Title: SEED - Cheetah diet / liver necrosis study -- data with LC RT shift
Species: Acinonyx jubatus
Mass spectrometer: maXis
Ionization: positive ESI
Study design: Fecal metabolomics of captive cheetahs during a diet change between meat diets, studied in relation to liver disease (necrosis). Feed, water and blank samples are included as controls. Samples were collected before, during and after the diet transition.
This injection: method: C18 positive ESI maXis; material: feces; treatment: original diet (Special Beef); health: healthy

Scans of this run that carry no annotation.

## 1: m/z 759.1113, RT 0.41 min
121.0650 40
122.0688 4
138.0915 14
139.0955 2
204.0843 2
540.0062 3
622.0281 100
623.0311 14
624.0309 3

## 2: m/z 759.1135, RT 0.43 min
121.0653 29
138.0538 2
138.0906 13
139.0965 2
204.0840 3
540.0131 3
622.0296 100
623.0342 15
624.0365 3

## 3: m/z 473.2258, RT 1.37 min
72.0818 6
86.0987 5
116.0701 15
166.0495 5
179.0817 5
195.0775 83
196.0901 5
213.0857 6
223.0717 100
224.0757 17
232.1451 5
294.1426 14
308.0410 5
322.1392 19

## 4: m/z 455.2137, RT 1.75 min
116.0719 7
145.0609 4
166.0890 4
177.0607 6
195.0782 91
196.0804 15
223.0723 100
224.0741 15
232.1436 4
294.1439 11
322.1408 7

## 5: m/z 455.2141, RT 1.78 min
116.0720 8
120.0797 6
129.1016 4
166.0858 8
167.0833 6
179.0833 4
195.0775 63
196.0815 10
223.0712 100
224.0770 13
232.1428 6
235.1055 6
294.1465 8
322.1433 5

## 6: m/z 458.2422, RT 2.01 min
116.0696 10
122.0586 8
129.1060 5
166.0514 5
167.0837 7
179.0854 4
195.0767 69
196.0800 13
213.0896 6
223.0715 100
224.0731 17
232.1458 5
294.1463 8
322.1389 5

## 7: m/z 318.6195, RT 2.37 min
70.0657 6
84.0822 6
129.1035 23
147.0950 4
158.0806 4
171.0993 100
172.1047 11
177.0219 6
215.1379 11

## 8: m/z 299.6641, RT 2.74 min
84.0460 7
86.0978 16
110.0711 100
111.0714 7
132.1006 7
156.0761 7
166.0613 14
173.1263 15
175.0917 8
178.1359 15
221.1027 7
234.1264 10
239.1172 7
251.1528 15

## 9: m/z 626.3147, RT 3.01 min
70.0646 6
84.0454 3
126.0553 6
129.1046 5
136.0757 4
173.0943 4
204.0871 4
226.1199 14
477.9900 4
541.0108 9
559.0222 4
622.0250 6
623.0323 100
624.0350 28

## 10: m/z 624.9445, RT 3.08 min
393.9732 3
455.9869 3
475.9953 2
477.9897 4
540.0061 12
558.0172 4
622.0283 100
623.0309 17

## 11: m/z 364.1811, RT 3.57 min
110.0739 4
152.0121 4
159.1161 4
161.1326 5
181.0493 6
197.0918 6
229.0914 5
270.0527 18
271.0546 4
285.0745 100
286.0803 17
305.1371 4

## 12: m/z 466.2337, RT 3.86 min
133.0307 5
180.0995 9
229.0758 5
270.1394 6
271.1439 9
285.1632 29
343.0136 6
343.1672 37
344.1730 100
345.0268 5
345.1747 27
346.1783 6
406.1492 5
466.2393 13
